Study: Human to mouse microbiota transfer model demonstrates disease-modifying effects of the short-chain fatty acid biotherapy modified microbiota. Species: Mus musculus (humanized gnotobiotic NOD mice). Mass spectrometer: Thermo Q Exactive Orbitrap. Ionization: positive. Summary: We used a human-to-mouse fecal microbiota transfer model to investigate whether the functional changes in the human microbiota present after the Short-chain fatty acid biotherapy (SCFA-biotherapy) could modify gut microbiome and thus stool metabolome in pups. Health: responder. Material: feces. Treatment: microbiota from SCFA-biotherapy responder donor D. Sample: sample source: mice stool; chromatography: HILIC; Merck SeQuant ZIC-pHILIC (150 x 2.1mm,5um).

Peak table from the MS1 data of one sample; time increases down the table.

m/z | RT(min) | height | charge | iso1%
471.347 | 4.49 | 3.2e6 | - | -
603.303 | 4.49 | 2.1e6 | - | -
342.240 | 4.49 | 2.1e6 | - | -
375.217 | 4.49 | 2.0e6 | - | -
427.267 | 4.49 | 1.8e6 | - | -
437.303 | 4.49 | 1.4e6 | - | -
253.180 | 4.49 | 9.6e5 | - | -
375.274 | 4.50 | 2.5e6 | - | -
395.243 | 4.50 | 1.6e6 | - | -
191.085 | 4.50 | 1.4e6 | - | -
364.224 | 4.50 | 1.1e6 | - | -
321.148 | 4.52 | 3.1e6 | - | -
475.377 | 4.52 | 1.4e6 | - | -
413.275 | 4.52 | 1.3e6 | - | -
408.241 | 4.52 | 1.3e6 | - | -
489.273 | 4.52 | 1.2e6 | - | -
361.295 | 4.53 | 2.1e6 | - | -
487.343 | 4.53 | 1.9e6 | - | -
357.206 | 4.53 | 1.7e6 | - | -
388.270 | 4.53 | 1.3e6 | - | -
431.285 | 4.53 | 1.2e6 | - | -
368.244 | 4.53 | 1.1e6 | - | -
466.320 | 4.55 | 1.5e6 | - | -
315.194 | 4.55 | 1.0e6 | - | -
400.180 | 4.55 | 9.7e5 | - | -
457.335 | 4.56 | 3.9e6 | - | -
444.296 | 4.56 | 2.0e6 | - | -
606.318 | 4.56 | 1.0e6 | - | -
622.315 | 4.58 | 1.5e6 | - | -
405.264 | 4.58 | 1.1e6 | - | -
501.316 | 4.58 | 1.0e6 | - | -
318.182 | 4.58 | 9.9e5 | - | -
204.124 | 4.59 | 1.6e6 | - | -
429.269 | 4.59 | 1.5e6 | - | -
374.245 | 4.61 | 5.1e6 | 1 | 28
416.171 | 4.61 | 3.6e6 | 1 | 25
518.351 | 4.61 | 2.2e6 | - | -
431.319 | 4.61 | 1.8e6 | - | -
450.288 | 4.61 | 1.6e6 | - | -
394.228 | 4.61 | 1.5e6 | - | -
471.281 | 4.61 | 1.3e6 | - | -
401.208 | 4.63 | 4.9e6 | 1 | 20
359.222 | 4.63 | 2.3e6 | - | -
477.272 | 4.63 | 1.8e6 | - | -
432.281 | 4.63 | 1.4e6 | - | -
464.242 | 4.63 | 9.7e5 | - | -
377.290 | 4.64 | 3.4e6 | - | -
392.216 | 4.64 | 2.1e6 | - | -
379.306 | 4.64 | 1.7e6 | - | -
402.285 | 4.64 | 1.7e6 | - | -
429.305 | 4.64 | 1.5e6 | - | -
338.209 | 4.64 | 1.0e6 | - | -
430.317 | 4.66 | 4.9e6 | - | -
272.114 | 4.66 | 1.3e6 | - | -
333.207 | 4.66 | 1.3e6 | - | -
450.176 | 4.66 | 1.1e6 | - | -
621.313 | 4.67 | 3.1e6 | - | -
448.281 | 4.67 | 2.5e6 | - | -
411.238 | 4.67 | 2.5e6 | - | -
386.253 | 4.67 | 2.0e6 | - | -
369.227 | 4.67 | 1.7e6 | - | -
521.298 | 4.67 | 1.5e6 | - | -
729.395 | 4.67 | 1.5e6 | - | -
249.127 | 4.67 | 1.2e6 | - | -
413.251 | 4.67 | 1.1e6 | - | -
376.187 | 4.67 | 1.1e6 | - | -
510.329 | 4.67 | 1.0e6 | - | -
348.194 | 4.67 | 1.0e6 | - | -
607.314 | 4.69 | 2.1e6 | 1 | 34
460.291 | 4.69 | 1.9e6 | - | -
834.611 | 4.69 | 1.3e6 | - | -
571.307 | 4.69 | 1.0e6 | - | -
544.305 | 4.69 | 1.0e6 | - | -
468.308 | 4.70 | 4.9e6 | 1 | 27
450.297 | 4.70 | 3.4e6 | - | -
466.292 | 4.70 | 2.7e6 | - | -
446.276 | 4.70 | 2.5e6 | - | -
393.228 | 4.70 | 2.3e6 | - | -
423.275 | 4.70 | 2.3e6 | - | -
329.232 | 4.70 | 2.2e6 | - | -
434.255 | 4.70 | 2.2e6 | - | -
349.259 | 4.70 | 1.8e6 | - | -
310.211 | 4.70 | 1.6e6 | - | -
400.270 | 4.70 | 1.3e6 | - | -
470.232 | 4.70 | 1.3e6 | - | -
403.255 | 4.70 | 1.2e6 | - | -
561.329 | 4.70 | 1.2e6 | - | -
417.272 | 4.70 | 1.1e6 | - | -
547.311 | 4.70 | 1.0e6 | - | -
257.175 | 4.70 | 1.0e6 | - | -
327.217 | 4.72 | 4.3e6 | - | -
311.222 | 4.72 | 4.1e6 | 1 | 24
425.240 | 4.72 | 3.3e6 | - | -
541.267 | 4.72 | 2.4e6 | - | -
542.272 | 4.72 | 2.0e6 | - | -
439.256 | 4.72 | 2.0e6 | - | -
605.342 | 4.72 | 1.8e6 | - | -
586.343 | 4.72 | 1.8e6 | - | -
587.334 | 4.72 | 1.7e6 | - | -
338.172 | 4.72 | 1.7e6 | - | -
404.264 | 4.72 | 1.6e6 | - | -
404.211 | 4.72 | 1.5e6 | - | -
344.183 | 4.72 | 1.4e6 | - | -
331.247 | 4.72 | 1.4e6 | - | -
414.251 | 4.72 | 1.3e6 | - | -
424.280 | 4.72 | 1.3e6 | - | -
484.304 | 4.72 | 1.2e6 | - | -
496.303 | 4.72 | 1.2e6 | - | -
488.265 | 4.72 | 9.9e5 | - | -
364.270 | 4.73 | 3.5e6 | 1 | 23
412.242 | 4.73 | 2.2e6 | - | -
378.249 | 4.73 | 2.1e6 | - | -
609.329 | 4.73 | 1.8e6 | - | -
247.133 | 4.73 | 1.0e6 | - | -
347.243 | 4.75 | 3.2e6 | 1 | 24
410.164 | 4.75 | 2.4e6 | - | -
245.227 | 4.79 | 1.1e6 | - | -
473.363 | 4.82 | 3.2e6 | 1 | 34
374.327 | 4.82 | 2.6e6 | 1 | 35
504.370 | 4.82 | 2.4e6 | - | -
423.363 | 4.82 | 1.4e6 | - | -
489.358 | 4.82 | 1.3e6 | - | -
377.268 | 4.82 | 1.3e6 | - | -
411.193 | 4.82 | 1.1e6 | - | -
455.352 | 4.84 | 4.0e6 | 1 | 34
469.333 | 4.85 | 1.1e6 | - | -
441.203 | 4.85 | 9.6e5 | - | -
471.347 | 4.88 | 2.5e6 | - | -
385.213 | 4.88 | 2.1e6 | - | -
521.346 | 4.88 | 1.7e6 | - | -
534.344 | 4.88 | 1.3e6 | - | -
520.366 | 4.90 | 1.5e6 | - | -
491.372 | 4.90 | 1.4e6 | 1 | 38
429.373 | 4.90 | 1.2e6 | - | -
325.274 | 4.90 | 1.0e6 | - | -
338.208 | 4.90 | 9.9e5 | - | -
413.174 | 4.91 | 2.4e6 | - | -
272.113 | 4.91 | 1.0e6 | - | -
407.280 | 4.93 | 4.5e6 | 1 | 26
355.264 | 4.93 | 3.9e6 | 1 | 20
834.609 | 4.93 | 3.7e6 | 1 | 48
653.475 | 4.93 | 3.2e6 | 1 | 46
391.287 | 4.93 | 2.9e6 | 1 | 32
817.585 | 4.93 | 2.9e6 | 1 | 48
324.217 | 4.93 | 2.2e6 | - | -
341.171 | 4.93 | 2.0e6 | - | -
350.208 | 4.93 | 1.9e6 | - | -
389.271 | 4.93 | 1.7e6 | - | -
832.594 | 4.93 | 1.7e6 | 1 | 43
297.128 | 4.93 | 1.7e6 | - | -
431.279 | 4.93 | 1.6e6 | - | -
407.236 | 4.93 | 1.6e6 | - | -
86.097 | 4.93 | 1.4e6 | - | -
538.375 | 4.93 | 1.2e6 | - | -
443.251 | 4.93 | 1.1e6 | - | -
492.236 | 4.93 | 1.1e6 | - | -
398.231 | 4.93 | 1.0e6 | - | -
210.113 | 4.93 | 9.8e5 | - | -
343.285 | 4.93 | 9.6e5 | - | -
327.217 | 4.94 | 4.8e6 | - | -
316.224 | 4.94 | 4.2e6 | - | -
366.203 | 4.94 | 2.9e6 | - | -
362.173 | 4.94 | 2.7e6 | - | -
251.165 | 4.94 | 2.7e6 | - | -
346.234 | 4.94 | 2.6e6 | - | -
444.259 | 4.94 | 2.2e6 | 1 | 35
367.209 | 4.94 | 2.1e6 | - | -
319.166 | 4.94 | 2.0e6 | - | -
342.241 | 4.94 | 1.9e6 | - | -
343.187 | 4.94 | 1.8e6 | - | -
379.212 | 4.94 | 1.8e6 | - | -
324.193 | 4.94 | 1.7e6 | - | -
478.265 | 4.94 | 1.7e6 | - | -
325.176 | 4.94 | 1.6e6 | - | -
387.259 | 4.94 | 1.6e6 | - | -
388.187 | 4.94 | 1.6e6 | - | -
318.182 | 4.94 | 1.5e6 | - | -
348.194 | 4.94 | 1.5e6 | - | -
429.242 | 4.94 | 1.4e6 | - | -
349.201 | 4.94 | 1.3e6 | - | -
221.154 | 4.94 | 1.3e6 | - | -
360.157 | 4.94 | 1.1e6 | - | -
293.150 | 4.94 | 1.1e6 | - | -
244.155 | 4.94 | 9.9e5 | - | -
442.198 | 4.94 | 9.8e5 | - | -
364.270 | 4.96 | 4.9e6 | - | -
549.293 | 4.96 | 4.8e6 | 1 | 48
468.308 | 4.96 | 3.5e6 | - | -
328.223 | 4.96 | 3.2e6 | - | -
227.128 | 4.96 | 2.8e6 | - | -
541.266 | 4.96 | 2.8e6 | - | -
446.275 | 4.96 | 2.8e6 | - | -
338.172 | 4.96 | 2.7e6 | - | -
325.201 | 4.96 | 2.6e6 | - | -
439.257 | 4.96 | 2.3e6 | - | -
349.259 | 4.96 | 2.3e6 | - | -
402.250 | 4.96 | 2.1e6 | - | -
329.232 | 4.96 | 2.1e6 | - | -
343.212 | 4.96 | 2.1e6 | - | -
137.096 | 4.96 | 1.9e6 | - | -
345.229 | 4.96 | 1.9e6 | - | -
380.218 | 4.96 | 1.9e6 | - | -
342.204 | 4.96 | 1.9e6 | - | -
403.255 | 4.96 | 1.8e6 | - | -
496.305 | 4.96 | 1.8e6 | - | -
364.188 | 4.96 | 1.7e6 | - | -
239.165 | 4.96 | 1.7e6 | - | -
219.139 | 4.96 | 1.7e6 | - | -
488.265 | 4.96 | 1.6e6 | - | -
289.178 | 4.96 | 1.5e6 | - | -
292.213 | 4.96 | 1.5e6 | - | -
361.222 | 4.96 | 1.5e6 | - | -
275.186 | 4.96 | 1.4e6 | - | -
509.262 | 4.96 | 1.4e6 | - | -
409.222 | 4.96 | 1.4e6 | - | -
417.271 | 4.96 | 1.4e6 | - | -
414.251 | 4.96 | 1.3e6 | - | -
400.234 | 4.96 | 1.3e6 | - | -
373.200 | 4.96 | 1.3e6 | - | -
247.133 | 4.96 | 1.3e6 | - | -
213.124 | 4.96 | 1.3e6 | - | -
303.136 | 4.96 | 1.2e6 | - | -
181.086 | 4.96 | 1.2e6 | - | -
273.170 | 4.96 | 1.2e6 | - | -
434.256 | 4.96 | 1.1e6 | - | -
495.282 | 4.96 | 1.1e6 | - | -
299.161 | 4.96 | 1.1e6 | - | -
348.157 | 4.96 | 1.1e6 | - | -
524.262 | 4.96 | 1.1e6 | - | -
382.245 | 4.96 | 1.0e6 | - | -
433.268 | 4.96 | 1.0e6 | - | -
285.182 | 4.96 | 1.0e6 | - | -
281.175 | 4.96 | 1.0e6 | - | -
404.184 | 4.96 | 9.9e5 | - | -
118.065 | 4.96 | 9.6e5 | - | -
347.243 | 4.97 | 4.7e6 | - | -
378.249 | 4.97 | 4.6e6 | - | -
542.271 | 4.97 | 3.3e6 | 1 | 43
332.183 | 4.97 | 3.0e6 | - | -
336.192 | 4.97 | 2.9e6 | - | -
334.179 | 4.97 | 2.8e6 | - | -
535.276 | 4.97 | 2.6e6 | 1 | 39
410.164 | 4.97 | 2.6e6 | - | -
360.236 | 4.97 | 2.4e6 | - | -
397.199 | 4.97 | 2.3e6 | - | -
416.171 | 4.97 | 2.2e6 | 1 | 45
415.219 | 4.97 | 2.0e6 | - | -
300.180 | 4.97 | 1.7e6 | - | -
350.174 | 4.97 | 1.6e6 | - | -
255.159 | 4.97 | 1.5e6 | - | -
195.139 | 4.97 | 1.5e6 | - | -
326.208 | 4.97 | 1.5e6 | - | -
271.166 | 4.97 | 1.4e6 | - | -
333.156 | 4.97 | 1.4e6 | - | -
372.214 | 4.97 | 1.4e6 | - | -
444.213 | 4.97 | 1.3e6 | - | -
245.139 | 4.97 | 1.3e6 | - | -
341.195 | 4.97 | 1.2e6 | - | -
237.149 | 4.97 | 1.2e6 | - | -
410.225 | 4.97 | 1.2e6 | - | -
328.188 | 4.97 | 1.1e6 | - | -
283.166 | 4.97 | 1.1e6 | - | -
482.288 | 4.97 | 1.1e6 | - | -
347.161 | 4.97 | 1.1e6 | - | -
305.233 | 4.97 | 1.1e6 | - | -
412.306 | 4.97 | 1.1e6 | - | -
372.239 | 4.97 | 1.0e6 | - | -
351.155 | 4.99 | 4.7e6 | - | -
605.341 | 4.99 | 2.8e6 | - | -
585.318 | 4.99 | 2.5e6 | - | -
442.317 | 4.99 | 2.2e6 | - | -
452.240 | 4.99 | 2.1e6 | - | -
587.332 | 4.99 | 1.9e6 | - | -
484.304 | 4.99 | 1.4e6 | - | -
456.284 | 4.99 | 1.4e6 | - | -
290.197 | 4.99 | 1.4e6 | - | -
400.269 | 4.99 | 1.4e6 | - | -
556.300 | 4.99 | 1.3e6 | - | -
363.238 | 4.99 | 1.3e6 | - | -
403.209 | 4.99 | 1.3e6 | - | -
367.188 | 4.99 | 1.2e6 | - | -
307.167 | 4.99 | 1.2e6 | - | -
682.365 | 4.99 | 1.1e6 | - | -
249.185 | 4.99 | 1.0e6 | - | -
446.225 | 4.99 | 9.7e5 | - | -
344.183 | 5.00 | 3.0e6 | 1 | 24
518.261 | 5.00 | 2.1e6 | - | -
479.251 | 5.00 | 2.0e6 | - | -
442.165 | 5.00 | 2.0e6 | - | -
307.191 | 5.00 | 1.7e6 | - | -
409.198 | 5.00 | 1.7e6 | - | -
340.188 | 5.00 | 1.6e6 | - | -
376.233 | 5.00 | 1.4e6 | - | -
424.207 | 5.00 | 1.2e6 | - | -
431.215 | 5.00 | 1.0e6 | - | -
420.259 | 5.00 | 1.0e6 | - | -
460.254 | 5.00 | 9.9e5 | - | -
492.253 | 5.00 | 9.7e5 | - | -
326.173 | 5.02 | 3.6e6 | - | -
369.165 | 5.02 | 3.1e6 | - | -
337.177 | 5.02 | 2.0e6 | - | -
389.203 | 5.02 | 1.7e6 | - | -
465.235 | 5.02 | 1.6e6 | - | -
495.247 | 5.02 | 1.1e6 | - | -
365.172 | 5.02 | 1.1e6 | - | -
456.212 | 5.02 | 1.0e6 | - | -
505.267 | 5.02 | 9.9e5 | - | -
408.213 | 5.03 | 1.7e6 | - | -
362.193 | 5.03 | 1.1e6 | - | -
325.139 | 5.05 | 2.3e6 | - | -
380.265 | 5.05 | 1.9e6 | - | -
491.247 | 5.05 | 1.6e6 | - | -
406.197 | 5.05 | 1.3e6 | - | -
437.193 | 5.05 | 1.0e6 | - | -
319.142 | 5.05 | 1.0e6 | - | -
383.219 | 5.05 | 9.6e5 | - | -
395.181 | 5.06 | 4.0e6 | - | -
448.221 | 5.06 | 3.1e6 | - | -
507.283 | 5.06 | 2.3e6 | 1 | 52
314.172 | 5.06 | 1.6e6 | - | -
501.245 | 5.06 | 1.1e6 | - | -
191.085 | 5.06 | 1.0e6 | - | -
232.097 | 5.06 | 1.0e6 | - | -
269.151 | 5.08 | 3.0e6 | - | -
345.212 | 5.08 | 2.7e6 | - | -
318.167 | 5.08 | 2.2e6 | - | -
396.213 | 5.08 | 1.4e6 | - | -
244.202 | 5.08 | 1.3e6 | - | -
329.151 | 5.08 | 1.2e6 | - | -
354.203 | 5.08 | 1.2e6 | - | -
379.152 | 5.08 | 1.1e6 | - | -
423.224 | 5.08 | 1.0e6 | - | -
305.150 | 5.08 | 1.0e6 | - | -
229.144 | 5.09 | 3.9e6 | - | -
658.198 | 5.09 | 3.3e6 | 1 | 39
320.163 | 5.09 | 2.2e6 | - | -
322.177 | 5.09 | 1.8e6 | - | -
395.301 | 5.09 | 1.7e6 | - | -
389.170 | 5.09 | 1.6e6 | - | -
222.113 | 5.09 | 1.5e6 | - | -
271.154 | 5.09 | 1.4e6 | - | -
394.197 | 5.09 | 1.4e6 | - | -
330.203 | 5.09 | 1.3e6 | - | -
267.159 | 5.09 | 1.2e6 | - | -
251.139 | 5.09 | 1.1e6 | - | -
359.181 | 5.09 | 1.1e6 | - | -
443.320 | 5.09 | 1.0e6 | - | -
235.133 | 5.09 | 1.0e6 | - | -
318.203 | 5.11 | 3.7e6 | - | -
190.108 | 5.11 | 2.7e6 | - | -
277.176 | 5.11 | 1.9e6 | - | -
339.155 | 5.11 | 1.7e6 | - | -
397.207 | 5.11 | 1.6e6 | - | -
378.197 | 5.11 | 1.5e6 | - | -
427.220 | 5.11 | 1.5e6 | - | -
245.150 | 5.11 | 1.5e6 | - | -
300.193 | 5.11 | 1.4e6 | - | -
435.224 | 5.11 | 1.4e6 | - | -
272.161 | 5.11 | 1.3e6 | - | -
367.151 | 5.11 | 1.3e6 | - | -
303.192 | 5.11 | 1.2e6 | - | -
556.156 | 5.11 | 1.2e6 | - | -
421.211 | 5.11 | 1.1e6 | - | -
287.161 | 5.11 | 1.1e6 | - | -
329.115 | 5.11 | 1.1e6 | - | -
288.193 | 5.12 | 3.1e6 | - | -
355.187 | 5.12 | 2.8e6 | - | -
209.118 | 5.12 | 2.7e6 | - | -
275.161 | 5.12 | 2.2e6 | - | -
257.150 | 5.12 | 2.1e6 | - | -
296.161 | 5.12 | 1.9e6 | - | -
423.178 | 5.12 | 1.6e6 | - | -
228.123 | 5.12 | 1.5e6 | - | -
479.214 | 5.12 | 1.5e6 | - | -
628.187 | 5.12 | 1.4e6 | - | -
337.140 | 5.12 | 1.4e6 | - | -
249.127 | 5.14 | 3.7e6 | 1 | 21
240.124 | 5.14 | 3.1e6 | - | -
204.124 | 5.14 | 2.6e6 | - | -
243.134 | 5.14 | 2.4e6 | - | -
274.177 | 5.14 | 1.6e6 | - | -
450.177 | 5.14 | 1.5e6 | - | -
217.108 | 5.14 | 1.2e6 | - | -
242.114 | 5.14 | 1.2e6 | - | -
285.145 | 5.14 | 1.1e6 | - | -
227.165 | 5.14 | 1.1e6 | - | -
291.134 | 5.14 | 9.9e5 | - | -
224.128 | 5.14 | 9.7e5 | - | -
311.160 | 5.15 | 4.6e6 | - | -
279.136 | 5.15 | 3.2e6 | - | -
336.144 | 5.15 | 1.4e6 | - | -
245.175 | 5.15 | 1.2e6 | - | -
382.197 | 5.15 | 1.0e6 | - | -
329.171 | 5.15 | 9.7e5 | - | -
377.192 | 5.17 | 4.8e6 | - | -
276.181 | 5.17 | 3.5e6 | - | -
239.139 | 5.17 | 3.3e6 | - | -
255.086 | 5.17 | 3.2e6 | - | -
408.311 | 5.17 | 3.1e6 | 1 | 29
281.150 | 5.17 | 2.9e6 | - | -
